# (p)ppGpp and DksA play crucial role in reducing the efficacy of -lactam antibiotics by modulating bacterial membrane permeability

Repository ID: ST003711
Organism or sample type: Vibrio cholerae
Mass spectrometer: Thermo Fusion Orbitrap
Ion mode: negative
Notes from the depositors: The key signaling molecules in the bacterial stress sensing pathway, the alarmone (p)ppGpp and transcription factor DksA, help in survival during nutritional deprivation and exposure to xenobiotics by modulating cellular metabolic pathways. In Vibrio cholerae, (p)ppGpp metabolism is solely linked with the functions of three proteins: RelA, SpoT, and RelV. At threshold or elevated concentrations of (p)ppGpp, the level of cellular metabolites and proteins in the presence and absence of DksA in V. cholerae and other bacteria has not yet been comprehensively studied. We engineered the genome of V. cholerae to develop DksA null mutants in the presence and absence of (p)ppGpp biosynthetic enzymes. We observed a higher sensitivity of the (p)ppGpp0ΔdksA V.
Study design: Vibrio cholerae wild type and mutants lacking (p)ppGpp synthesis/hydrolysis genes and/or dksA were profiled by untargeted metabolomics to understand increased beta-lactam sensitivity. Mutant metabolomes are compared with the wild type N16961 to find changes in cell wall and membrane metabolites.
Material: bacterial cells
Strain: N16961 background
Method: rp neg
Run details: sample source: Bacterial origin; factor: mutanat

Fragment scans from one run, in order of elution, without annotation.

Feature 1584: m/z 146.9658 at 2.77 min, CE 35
61.9881	100

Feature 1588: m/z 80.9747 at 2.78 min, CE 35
53.2827	81
56.5312	80
61.3103	92
69.9501	86
73.2642	100
75.1283	82

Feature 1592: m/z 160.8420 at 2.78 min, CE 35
60.9586	45
104.9861	58
119.0207	44
127.0409	46
132.9810	58
160.8421	100

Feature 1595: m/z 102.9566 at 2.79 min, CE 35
51.8080	85
57.4320	92
58.1790	74
61.1006	76
92.0018	100

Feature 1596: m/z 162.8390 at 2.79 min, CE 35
59.9866	52
75.9191	44
112.0163	67
116.1463	58
162.8387	100

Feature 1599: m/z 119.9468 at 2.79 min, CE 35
51.4837	15
51.5321	13
51.8611	15
61.9882	100
63.9484	13
64.8002	14
66.1768	15
104.4504	13

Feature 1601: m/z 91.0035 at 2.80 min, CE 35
50.3744	85
51.2346	83
51.8158	100
53.1712	90
55.7925	79
68.7655	96
73.4878	93

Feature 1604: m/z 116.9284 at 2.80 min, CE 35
59.0135	3
73.0292	12
99.9255	100
116.9283	72

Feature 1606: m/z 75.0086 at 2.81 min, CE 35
54.8909	7
75.0085	100

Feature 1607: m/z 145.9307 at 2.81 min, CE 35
50.5093	36
54.0221	31
56.1094	31
61.9880	100
94.3650	38
101.9335	31
134.4347	31

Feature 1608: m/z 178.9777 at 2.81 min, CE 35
51.8961	10
58.0000	10
64.9731	12
65.0846	12
70.0614	10
88.0964	12
90.9979	98
134.9877	100
136.9901	10
178.9771	13

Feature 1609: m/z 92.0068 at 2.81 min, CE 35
58.3195	97
60.4698	84
77.4997	100
80.6293	95

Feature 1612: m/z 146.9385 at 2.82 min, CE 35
61.9881	100

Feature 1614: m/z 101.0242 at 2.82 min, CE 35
67.0182	87
76.9115	94
89.5979	100

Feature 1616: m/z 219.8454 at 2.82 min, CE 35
56.0230	52
79.9100	53
82.9917	58
101.1098	61
129.8667	100
149.9991	81
150.0116	65
157.1309	53

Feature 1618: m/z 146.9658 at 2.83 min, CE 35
61.9881	100

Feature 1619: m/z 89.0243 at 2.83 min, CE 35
69.5770	15
78.0441	15
89.0242	100

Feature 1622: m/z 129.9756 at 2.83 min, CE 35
61.9881	100

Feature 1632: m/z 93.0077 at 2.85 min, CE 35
54.1517	95
58.4101	88
61.8622	100
79.1545	85
81.8838	95
83.4531	83
87.7376	85

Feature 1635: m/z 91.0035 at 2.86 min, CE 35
51.8134	100
64.0963	89

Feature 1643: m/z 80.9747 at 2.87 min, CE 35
56.6038	96
68.2431	100

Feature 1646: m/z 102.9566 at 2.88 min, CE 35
53.1118	89
74.1165	100
76.5938	90

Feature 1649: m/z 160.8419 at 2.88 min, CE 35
56.6836	44
63.8722	48
69.1140	60
73.5241	54
116.5181	48
160.8417	100

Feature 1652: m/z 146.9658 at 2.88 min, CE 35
61.9881	100

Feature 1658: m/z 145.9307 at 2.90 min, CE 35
53.9613	44
61.9880	100
62.8945	46
73.0460	45
95.0822	47
100.9334	51
101.9335	56

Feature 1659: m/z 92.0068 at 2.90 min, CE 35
53.9735	93
59.3956	94
59.7352	100
64.0120	99

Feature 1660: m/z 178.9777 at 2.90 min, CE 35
70.0479	10
90.9979	65
94.9927	11
106.1348	11
134.9877	100
178.9766	14

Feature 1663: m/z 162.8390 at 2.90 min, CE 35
57.8966	37
61.9880	62
100.1262	39
124.1661	40
141.1780	34
162.8387	100

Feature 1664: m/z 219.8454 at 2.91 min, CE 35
56.7698	30
61.1584	32
68.0063	29
129.8667	100
137.6197	34
173.5430	62
176.7238	41

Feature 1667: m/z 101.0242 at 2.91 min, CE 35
50.1442	72
74.2247	83
89.4159	84
94.3966	73
95.1939	100
96.7176	87

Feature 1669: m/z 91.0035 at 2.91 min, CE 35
52.5261	86
56.5595	100
66.2243	90
69.3178	82
77.8466	90

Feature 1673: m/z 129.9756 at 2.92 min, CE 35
61.9881	100

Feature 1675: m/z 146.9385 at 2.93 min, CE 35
61.9881	100

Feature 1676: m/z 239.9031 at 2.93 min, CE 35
64.2626	92
94.5050	85
110.5244	90
120.9151	96
158.1844	99
163.6667	100
171.3987	93
175.4407	98

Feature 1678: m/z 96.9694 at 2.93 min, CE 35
51.8976	5
78.9588	100
79.9571	73

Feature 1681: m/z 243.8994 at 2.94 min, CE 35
61.9881	100
164.7985	9
174.8547	9
197.9059	14
206.0293	8

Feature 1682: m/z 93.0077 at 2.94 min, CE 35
76.7439	93
83.7653	96
85.1743	100
87.8352	100

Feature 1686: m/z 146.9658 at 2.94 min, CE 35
61.9881	100

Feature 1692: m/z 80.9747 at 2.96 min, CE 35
55.3139	100
56.0415	91
63.5131	95
75.8811	94
76.8026	83

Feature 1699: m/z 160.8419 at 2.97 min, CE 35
52.6786	58
56.2588	71
59.6782	58
61.2813	72
64.0307	72
71.5716	63
75.2567	59
160.8419	100

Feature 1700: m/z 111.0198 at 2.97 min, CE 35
66.9534	100
87.0144	84
95.9892	80
104.0726	85

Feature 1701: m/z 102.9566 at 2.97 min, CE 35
54.9770	82
58.6365	81
60.0779	81
66.2277	100

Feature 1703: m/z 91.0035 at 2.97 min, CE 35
53.8584	96
63.5161	89
76.6546	100
80.0127	93
80.2925	97

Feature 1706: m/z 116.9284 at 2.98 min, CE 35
73.0291	10
99.9255	100
116.9283	70

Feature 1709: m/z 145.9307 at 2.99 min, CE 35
51.8355	41
61.9879	100
62.0322	35
63.5992	36
64.0221	36
88.5181	36

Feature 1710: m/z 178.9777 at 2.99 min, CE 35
61.9358	10
85.0206	11
85.1161	11
90.9978	71
94.1055	10
96.8981	10
112.9767	11
134.9876	100
154.9954	11

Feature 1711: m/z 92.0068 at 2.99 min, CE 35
51.6749	79
57.4904	65
60.5525	100
65.0141	82
65.6447	91
69.8661	81
70.1371	74
70.1396	67
70.2763	77
73.1751	71
74.6517	87
78.1030	71

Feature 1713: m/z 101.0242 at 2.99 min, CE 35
51.2398	74
51.8196	92
63.9498	80
66.4451	78
66.8690	78
67.4874	84
70.1235	97
73.8780	77
91.4374	100
93.4180	91

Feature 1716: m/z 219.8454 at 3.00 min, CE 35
53.9629	85
55.0228	85
129.8671	100

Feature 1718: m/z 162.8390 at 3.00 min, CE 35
66.0264	21
80.9908	26
118.9921	100
149.9807	23
150.0011	25
155.8455	24
162.8385	80

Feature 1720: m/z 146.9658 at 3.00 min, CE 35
61.9881	100

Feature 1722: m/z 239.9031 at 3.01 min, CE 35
50.9522	81
60.9071	80
136.1786	83
163.8879	91
173.1557	100
235.0841	92

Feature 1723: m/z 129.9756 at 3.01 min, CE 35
61.9881	100

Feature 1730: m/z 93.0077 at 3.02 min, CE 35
53.9587	86
74.3478	81
75.0586	100
77.6113	81
82.7421	81
85.3391	77
90.2148	86

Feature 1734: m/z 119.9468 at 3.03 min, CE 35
54.7519	11
54.8115	13
56.2588	15
61.9881	100
66.2435	12
99.2607	14
99.8859	16

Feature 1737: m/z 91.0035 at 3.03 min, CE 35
58.6922	86
74.8932	91
81.0564	89
81.1182	100
82.1155	90

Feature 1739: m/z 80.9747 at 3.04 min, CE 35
52.0067	76
54.0569	92
63.0904	93
64.0061	95
64.9552	97
66.0380	100
67.9228	85
69.8817	97
69.9376	81
77.0046	80

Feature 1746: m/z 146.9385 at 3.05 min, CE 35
61.9881	100

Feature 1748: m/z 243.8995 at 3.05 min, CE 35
61.9881	100
109.0157	10
140.9001	9
197.9059	10

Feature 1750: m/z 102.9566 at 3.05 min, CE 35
52.9014	79
56.1244	77
57.3770	77
61.4109	74
63.4855	92
72.9399	81
81.5241	96
81.7643	84
97.2720	100

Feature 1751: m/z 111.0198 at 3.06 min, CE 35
50.1972	71
58.6807	65
58.8264	61
60.4512	67
60.9219	63
61.5664	57
61.8494	60
78.0105	64
78.4543	61
81.1260	68
82.7271	64
85.3378	74
111.0196	100

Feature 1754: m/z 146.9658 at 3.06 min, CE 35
61.9881	100

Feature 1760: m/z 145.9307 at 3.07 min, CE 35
51.3527	39
55.1835	42
58.4850	40
61.9879	100
65.2733	39
69.6815	40
75.3546	38
112.0827	43
127.1332	42

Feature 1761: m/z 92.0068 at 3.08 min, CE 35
51.4716	89
53.7346	96
58.0190	89
58.3582	93
59.5831	93
60.2846	100
60.6408	88
60.6555	92
78.8988	99

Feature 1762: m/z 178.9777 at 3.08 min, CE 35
83.1043	13
89.8704	11
90.9978	93
134.9875	100
178.9774	17

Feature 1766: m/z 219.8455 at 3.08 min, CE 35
51.4046	45
52.7529	46
55.2726	39
65.7807	39
73.8988	42
77.6307	43
129.8670	82
173.5547	100
208.7946	41

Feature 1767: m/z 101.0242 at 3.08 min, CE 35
54.3110	77
64.5986	78
71.6431	94
75.2276	88
81.8224	99
82.5879	76
98.9896	81
101.0238	100

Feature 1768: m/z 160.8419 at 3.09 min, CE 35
104.9858	40
133.9498	42
148.0110	40
160.8419	100

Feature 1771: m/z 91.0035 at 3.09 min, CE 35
53.6253	95
55.3097	100
56.3930	79
60.4810	92
74.8536	91
77.6908	96

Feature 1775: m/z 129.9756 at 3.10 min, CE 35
61.9881	100

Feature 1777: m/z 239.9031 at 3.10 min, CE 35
69.2292	93
73.5245	91
77.4444	89
82.7431	100
84.5512	91
122.5526	78
124.5655	84
141.3968	86
144.6221	97
155.4677	94

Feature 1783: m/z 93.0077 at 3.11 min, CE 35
61.4248	96
61.8093	85
62.9893	100
65.6500	98
77.8170	80
85.3582	80

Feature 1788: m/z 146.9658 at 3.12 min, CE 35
61.9881	100

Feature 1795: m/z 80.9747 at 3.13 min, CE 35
56.9441	100
66.3250	74
68.7748	87

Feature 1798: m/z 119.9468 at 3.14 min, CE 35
52.0720	14
61.9881	100
63.4936	15
75.2535	16
76.5290	15
78.4775	16
83.6496	16
86.1283	15
90.7228	13
93.5189	13
102.6610	13

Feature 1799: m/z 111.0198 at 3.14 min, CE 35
58.6960	66
59.8819	77
62.3612	57
63.4025	68
66.9744	65
67.8092	63
74.3867	59
75.5786	100
97.0904	62
102.5250	78
111.0195	85

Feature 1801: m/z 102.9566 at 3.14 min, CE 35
54.0092	81
63.3358	100
65.7324	86
93.5713	93
96.9482	85

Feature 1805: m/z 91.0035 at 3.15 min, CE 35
50.1501	76
51.5546	81
52.0196	86
52.2102	91
52.6682	92
56.8462	95
60.5538	100

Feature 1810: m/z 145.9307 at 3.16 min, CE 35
61.9881	100
71.8928	42
93.9897	46
101.9333	77

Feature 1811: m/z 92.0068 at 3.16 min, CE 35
63.9715	81
66.9417	100
70.0725	81
74.0131	77

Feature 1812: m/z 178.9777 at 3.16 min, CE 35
77.9818	11
90.9978	100
123.0701	12
134.9876	97
178.9771	19

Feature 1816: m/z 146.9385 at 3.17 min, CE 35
61.9881	100

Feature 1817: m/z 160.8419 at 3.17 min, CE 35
104.9857	47
129.0336	56
134.0154	45
160.8420	100

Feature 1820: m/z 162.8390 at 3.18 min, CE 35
79.0854	32
81.0314	37
81.0380	36
101.9129	42
125.0366	33
126.9056	34
135.1277	34
150.0001	43
162.8388	100

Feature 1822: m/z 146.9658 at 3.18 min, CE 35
61.9881	100

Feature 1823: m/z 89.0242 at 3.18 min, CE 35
53.2643	13
58.2607	11
58.4051	11
71.2190	12
76.3112	12
76.9818	12
80.2423	13
81.5018	12
89.0242	100

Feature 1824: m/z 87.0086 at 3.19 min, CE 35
72.3279	84
77.4276	86
83.7832	100

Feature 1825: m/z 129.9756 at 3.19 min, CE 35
61.9881	100

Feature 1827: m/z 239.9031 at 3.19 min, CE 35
53.2485	73
59.1989	73
59.3386	86
63.5786	83
92.6938	77
140.1759	80
180.6583	100

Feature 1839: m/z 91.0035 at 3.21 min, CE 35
51.2299	90
53.4632	75
59.2738	83
61.3521	78
63.9822	82
64.0230	84
66.2020	100
67.1964	82
78.7213	76

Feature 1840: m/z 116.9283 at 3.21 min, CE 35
73.0292	7
99.9255	100
111.0289	3
116.9283	81
